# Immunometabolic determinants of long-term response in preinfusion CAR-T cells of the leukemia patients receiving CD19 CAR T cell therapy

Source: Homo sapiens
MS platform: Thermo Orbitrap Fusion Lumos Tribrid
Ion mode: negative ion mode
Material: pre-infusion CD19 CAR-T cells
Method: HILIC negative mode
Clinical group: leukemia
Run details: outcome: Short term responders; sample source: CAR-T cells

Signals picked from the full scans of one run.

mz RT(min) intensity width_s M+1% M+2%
249.970 0.03 1.0e5 3 - -
123.902 0.04 2.8e5 26 - -
72.009 0.04 2.7e5 6 - -
115.004 0.04 2.5e5 15 - -
139.999 0.04 2.2e5 6 - -
112.015 0.04 1.9e5 45 - -
112.004 0.04 1.7e5 18 - -
235.870 0.04 1.1e5 17 23 -
139.015 0.04 9.9e4 43 - -
132.868 0.04 8.9e4 22 - -
257.947 0.04 8.8e4 29 - -
113.036 0.04 7.1e4 28 - -
142.925 0.04 7.1e4 6 - -
153.031 0.04 5.9e4 45 - -
290.089 0.04 5.8e4 3 - -
143.108 0.04 5.5e4 12 - -
256.236 0.04 5.5e4 6 - -
286.888 0.04 5.2e4 9 - -
199.171 0.04 5.1e4 5 - -
143.046 0.04 4.9e4 51 - -
136.999 0.04 4.6e4 4 - -
202.957 0.04 3.9e4 8 - -
163.015 0.04 3.6e4 6 - -
154.026 0.04 3.6e4 22 - -
139.064 0.04 3.1e4 12 - -
240.871 0.04 2.8e4 2 - -
197.057 0.04 2.7e4 2 - -
101.061 0.05 2.2e5 7 - -
316.890 0.05 1.5e5 10 - -
125.900 0.05 1.2e5 50 - -
220.887 0.05 9.3e4 10 - -
96.009 0.05 9.0e4 41 - -
237.916 0.05 8.9e4 9 - -
125.929 0.05 6.6e4 48 - -
127.003 0.05 6.1e4 3 - -
129.092 0.05 5.9e4 9 - -
78.959 0.05 5.7e4 8 - -
146.025 0.05 4.9e4 28 - -
133.014 0.05 3.4e4 25 - -
93.035 0.05 3.2e4 8 - -
